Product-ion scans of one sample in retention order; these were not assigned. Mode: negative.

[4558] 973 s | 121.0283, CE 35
ms2 <- data.frame(mz = c(65.9973, 79.0464, 93.0334, 94.9918, 104.0307, 121.0284),
  int = c(21, 9, 46, 100, 14, 74))

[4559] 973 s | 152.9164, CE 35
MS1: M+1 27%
ms2 <- data.frame(mz = c(63.8932, 74.9925, 78.9579, 82.0285, 115.9241, 134.9594, 152.9166),
  int = c(1, 11, 10, 2, 2, 5, 100))

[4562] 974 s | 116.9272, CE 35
ms2 <- data.frame(mz = c(57.0332, 59.0126, 73.0282, 76.9900, 90.0085, 99.0072, 99.9245, 116.9273),
  int = c(1, 1, 3, 1, 2, 1, 18, 100))

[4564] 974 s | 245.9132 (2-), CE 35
ms2 <- data.frame(mz = c(54.0261, 55.1932, 72.2489, 74.9925, 75.5155, 75.5265, 75.9932, 80.8079, 173.8901, 199.9375, 207.6608, 217.4703, 217.4829, 219.4453, 219.9340, 219.9446, 220.4341, 228.9494, 232.9231, 233.4245, 241.4419, 241.9395, 254.4303, 254.9298, 276.9237, 283.8850, 302.0342, 338.8954),
  int = c(9, 10, 10, 71, 10, 9, 13, 10, 10, 16, 11, 32, 26, 9, 35, 13, 17, 24, 100, 37, 9, 17, 14, 30, 10, 11, 16, 21))

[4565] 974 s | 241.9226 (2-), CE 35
ms2 <- data.frame(mz = c(65.9639, 66.3957, 72.2224, 74.9925, 78.9100, 83.9721, 84.4450, 99.1896, 132.3912, 141.6622, 158.5178, 163.9007, 175.9741, 187.7827, 202.9540, 215.9437, 216.4442, 217.0381, 217.9137, 222.1345, 228.9329, 228.9444, 229.4339, 237.9384, 241.9230, 265.0916, 330.9151, 378.6007),
  int = c(11, 12, 11, 73, 11, 10, 10, 11, 10, 11, 11, 11, 17, 11, 21, 45, 16, 10, 14, 19, 69, 20, 47, 20, 100, 12, 16, 11))

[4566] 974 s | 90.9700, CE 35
ms2 <- data.frame(mz = c(50.0024, 53.9355, 53.9370, 59.9660, 74.9896, 90.9701),
  int = c(3, 1, 1, 1, 9, 100))

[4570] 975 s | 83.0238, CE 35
ms2 <- data.frame(mz = c(56.0004, 65.0133, 68.0004, 83.0238),
  int = c(1, 1, 1, 100))

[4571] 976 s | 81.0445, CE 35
ms2 <- data.frame(mz = c(64.0181, 65.0132, 81.0445),
  int = c(4, 16, 100))

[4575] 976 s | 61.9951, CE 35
ms2 <- data.frame(mz = c(60.9919, 61.9871, 61.9952),
  int = c(1, 100, 31))

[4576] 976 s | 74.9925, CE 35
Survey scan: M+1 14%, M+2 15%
ms2 <- data.frame(mz = c(74.9926),
  int = c(100))

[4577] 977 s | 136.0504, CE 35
ms2 <- data.frame(mz = c(63.9613, 66.0087, 78.9578, 82.9456, 96.0317, 106.0397, 109.0395, 118.0400, 126.9185, 136.0506),
  int = c(19, 17, 56, 17, 36, 29, 25, 41, 17, 100))

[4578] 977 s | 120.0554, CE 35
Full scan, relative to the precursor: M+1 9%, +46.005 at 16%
ms2 <- data.frame(mz = c(61.9872, 65.0133, 79.0289, 94.9917, 120.0555),
  int = c(2, 4, 4, 4, 100))

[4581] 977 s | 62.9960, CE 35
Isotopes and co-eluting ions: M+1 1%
ms2 <- data.frame(mz = c(60.9919, 62.9961),
  int = c(1, 100))

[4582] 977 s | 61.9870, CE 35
ms2 <- data.frame(mz = c(60.9919, 61.9871, 61.9951),
  int = c(1, 100, 31))

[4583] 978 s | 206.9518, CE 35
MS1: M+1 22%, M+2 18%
ms2 <- data.frame(mz = c(74.9926, 132.9832, 148.9608, 206.9518),
  int = c(1, 7, 1, 100))

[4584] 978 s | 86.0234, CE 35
ms2 <- data.frame(mz = c(57.4200, 58.3635, 66.3208, 66.3843, 76.4464, 86.0235),
  int = c(10, 10, 12, 10, 11, 100))

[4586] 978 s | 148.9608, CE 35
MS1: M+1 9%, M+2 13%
ms2 <- data.frame(mz = c(74.9925, 75.9933, 148.9608),
  int = c(62, 1, 100))

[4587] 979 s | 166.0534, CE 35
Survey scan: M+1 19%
ms2 <- data.frame(mz = c(53.9710, 58.0286, 61.9759, 74.9926, 79.9561, 80.9640, 81.0446, 82.0398, 97.0394, 124.0505, 124.0867, 150.0083, 166.0536),
  int = c(1, 1, 1, 2, 45, 4, 2, 2, 2, 4, 1, 1, 100))

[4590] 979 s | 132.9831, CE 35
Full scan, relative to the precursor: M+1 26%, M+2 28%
ms2 <- data.frame(mz = c(65.0132, 67.0290, 74.9896, 74.9925, 91.0289, 92.0240, 92.0321, 93.0001, 106.0400, 132.9832),
  int = c(2, 1, 1, 9, 2, 1, 1, 4, 2, 100))

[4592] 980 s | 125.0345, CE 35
ms2 <- data.frame(mz = c(53.7535, 61.4564, 67.0290, 69.7591, 76.0458, 78.8159, 82.4886, 125.0347),
  int = c(42, 39, 63, 36, 38, 45, 36, 100))

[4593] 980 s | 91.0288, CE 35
ms2 <- data.frame(mz = c(50.0024, 59.9660, 64.0179, 72.9001, 74.9895, 75.9611, 91.0289),
  int = c(18, 5, 7, 5, 62, 6, 100))

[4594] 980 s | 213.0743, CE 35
ms2 <- data.frame(mz = c(63.9612, 64.9690, 65.9684, 66.9648, 92.0493, 93.0527, 134.0272, 136.0427, 137.0463, 141.0006, 142.0042, 146.0966, 147.0998, 148.1123, 149.1155, 156.0115, 157.0151, 213.0780),
  int = c(10, 21, 2, 1, 3, 3, 1, 3, 2, 4, 5, 1, 7, 2, 12, 1, 2, 100))

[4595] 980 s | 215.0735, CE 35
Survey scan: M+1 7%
ms2 <- data.frame(mz = c(64.9691, 65.9570, 66.9648, 74.9925, 92.0493, 93.0527, 132.9833, 138.0387, 139.0419, 142.9964, 143.9997, 144.0082, 147.0999, 148.9609, 149.1156, 149.9616, 158.0074, 159.0109, 171.0196, 174.9405, 188.9540, 192.9509, 215.0736),
  int = c(1, 11, 23, 3, 3, 4, 3, 4, 1, 4, 4, 4, 10, 28, 13, 1, 2, 3, 1, 7, 3, 5, 100))

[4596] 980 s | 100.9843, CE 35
ms2 <- data.frame(mz = c(56.9946, 58.0286, 60.9920, 74.9925, 94.0332),
  int = c(79, 59, 28, 100, 14))

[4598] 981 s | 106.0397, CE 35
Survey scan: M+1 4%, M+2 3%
ms2 <- data.frame(mz = c(64.0180, 65.0133, 79.0290, 106.0398),
  int = c(9, 14, 1, 100))

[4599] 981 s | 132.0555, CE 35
ms2 <- data.frame(mz = c(58.0286, 64.0180, 65.0132, 67.0289, 71.8775, 74.9925, 77.0131, 81.0446, 90.0336, 91.0289, 93.0000, 105.0446, 132.0556),
  int = c(5, 5, 14, 61, 2, 12, 5, 19, 6, 100, 6, 28, 98))

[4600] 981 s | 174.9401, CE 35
ms2 <- data.frame(mz = c(58.9199, 65.0133, 65.9974, 66.0085, 74.9925, 75.9933, 76.9901, 79.0836, 81.0446, 82.0396, 89.0284, 90.9700, 91.0289, 105.0444, 106.0399, 107.0240, 109.0395, 132.0556, 132.9834, 133.0397, 133.0508, 134.0350, 134.9807, 148.0507, 148.9609, 157.0510, 174.9404),
  int = c(2, 9, 4, 3, 46, 3, 13, 3, 3, 3, 3, 9, 5, 4, 6, 3, 3, 6, 4, 6, 8, 15, 76, 17, 100, 2, 13))

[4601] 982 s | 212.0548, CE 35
ms2 <- data.frame(mz = c(63.9612, 64.9690, 92.0493, 93.0333, 134.0270, 136.0427, 141.0005, 146.0965, 148.1122, 156.0115),
  int = c(44, 100, 27, 3, 4, 21, 41, 37, 59, 21))

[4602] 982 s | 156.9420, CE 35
ms2 <- data.frame(mz = c(65.0133, 74.9925, 78.9721, 79.9798, 90.9701, 92.0493, 93.0527, 115.0290, 130.0399, 133.9840, 156.9425),
  int = c(3, 14, 3, 4, 100, 5, 33, 2, 10, 5, 5))

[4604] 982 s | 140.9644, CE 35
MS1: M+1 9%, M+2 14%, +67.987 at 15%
ms2 <- data.frame(mz = c(63.9612, 74.9925),
  int = c(4, 100))

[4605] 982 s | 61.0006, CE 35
ms2 <- data.frame(mz = c(60.9918),
  int = c(100))

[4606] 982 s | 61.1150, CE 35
ms2 <- data.frame(mz = c(60.9918),
  int = c(100))

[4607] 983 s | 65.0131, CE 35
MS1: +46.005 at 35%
ms2 <- data.frame(mz = c(64.0054, 64.9690, 65.0133),
  int = c(2, 1, 100))

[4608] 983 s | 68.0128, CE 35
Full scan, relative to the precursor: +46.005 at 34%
ms2 <- data.frame(mz = c(50.0024, 65.9973, 68.0129),
  int = c(33, 4, 100))

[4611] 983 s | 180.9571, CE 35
ms2 <- data.frame(mz = c(74.9926, 140.9645, 158.9753, 180.9571),
  int = c(100, 47, 16, 6))

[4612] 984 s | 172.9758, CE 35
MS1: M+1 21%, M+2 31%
ms2 <- data.frame(mz = c(65.0133, 67.0290, 74.9926, 90.9701, 91.0289, 119.0239, 132.0556, 132.9832, 133.9840, 146.0350, 146.0714, 154.9465, 154.9586, 172.9760),
  int = c(4, 2, 51, 18, 3, 3, 6, 100, 3, 4, 3, 15, 8, 91))

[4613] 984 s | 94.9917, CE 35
ms2 <- data.frame(mz = c(76.9688, 94.9918),
  int = c(100, 14))

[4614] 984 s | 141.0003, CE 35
ms2 <- data.frame(mz = c(63.9612, 74.9926, 75.9934, 141.0005),
  int = c(4, 100, 3, 4))

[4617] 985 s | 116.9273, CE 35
ms2 <- data.frame(mz = c(60.9918, 73.0282, 90.0085, 99.9245, 116.9273),
  int = c(1, 4, 3, 18, 100))

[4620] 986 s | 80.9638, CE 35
ms2 <- data.frame(mz = c(64.0180, 65.0133, 78.9579, 80.9639),
  int = c(4, 13, 1, 100))

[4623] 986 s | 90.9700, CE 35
ms2 <- data.frame(mz = c(50.0024, 59.9851, 74.9896, 79.0193, 90.9701),
  int = c(2, 1, 7, 1, 100))

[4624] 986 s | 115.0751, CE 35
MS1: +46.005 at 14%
ms2 <- data.frame(mz = c(59.0125, 71.0125, 71.0489, 73.0395, 74.9926, 97.9300, 115.0752),
  int = c(4, 8, 13, 15, 56, 13, 100))

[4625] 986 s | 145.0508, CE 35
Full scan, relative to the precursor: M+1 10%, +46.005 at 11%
ms2 <- data.frame(mz = c(65.0131, 77.0131, 78.0470, 99.0802, 100.9246, 118.0399, 145.0508),
  int = c(9, 8, 7, 11, 30, 100, 52))

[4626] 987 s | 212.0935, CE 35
ms2 <- data.frame(mz = c(63.9612, 64.9690, 91.9799, 92.0493, 93.0332, 134.0269, 136.0427, 141.0005, 146.0965, 148.1122, 156.0115),
  int = c(43, 100, 2, 28, 4, 3, 23, 38, 37, 58, 18))

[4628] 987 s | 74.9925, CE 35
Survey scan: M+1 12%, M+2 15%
ms2 <- data.frame(mz = c(74.9925),
  int = c(100))

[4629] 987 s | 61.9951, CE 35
ms2 <- data.frame(mz = c(60.9919, 61.9872, 61.9952),
  int = c(1, 100, 33))

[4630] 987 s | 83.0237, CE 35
ms2 <- data.frame(mz = c(56.0003, 65.0133, 65.9973, 83.0238),
  int = c(1, 1, 1, 100))

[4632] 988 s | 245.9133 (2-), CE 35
ms2 <- data.frame(mz = c(56.5358, 57.3377, 57.4185, 58.9512, 63.6691, 72.2111, 74.9926, 76.9901, 91.9299, 104.6047, 107.5774, 110.0774, 118.4300, 199.9374, 219.9339, 219.9444, 220.4338, 228.9502, 232.9237, 233.4242, 241.4420, 241.9399, 245.9123, 254.9302, 335.3075, 338.8964, 360.3569, 393.6281),
  int = c(6, 5, 6, 5, 6, 6, 52, 6, 5, 5, 5, 5, 6, 7, 27, 6, 9, 6, 100, 23, 8, 12, 13, 18, 5, 12, 6, 6))

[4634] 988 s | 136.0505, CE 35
ms2 <- data.frame(mz = c(56.9903, 63.9611, 65.0132, 67.0289, 78.9578, 91.0285, 95.0237, 96.0315, 106.0398, 109.0395, 118.0399, 127.0686, 136.0506),
  int = c(15, 19, 21, 23, 21, 14, 30, 34, 20, 36, 54, 16, 100))

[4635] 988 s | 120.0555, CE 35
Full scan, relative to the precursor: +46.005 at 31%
ms2 <- data.frame(mz = c(61.9872, 65.0133, 69.0662, 79.0289, 84.0582, 89.8992, 93.0446, 94.9917, 120.0555),
  int = c(2, 3, 1, 4, 1, 1, 1, 4, 100))

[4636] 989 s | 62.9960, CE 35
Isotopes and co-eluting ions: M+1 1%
ms2 <- data.frame(mz = c(60.9919, 62.9961),
  int = c(1, 100))

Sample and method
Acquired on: Q Exactive
Sample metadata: dose: 90 nM; method: HILIC negative mode DDA; time: 24 hours; latitude and longitude as deposited: 48.15 N, 123.01 W; setting: Puget Sound seawater, 8 m depth, summer; material: marine particulate matter on filter; treatment: 13C7,15N-labelled homarine
Dataset: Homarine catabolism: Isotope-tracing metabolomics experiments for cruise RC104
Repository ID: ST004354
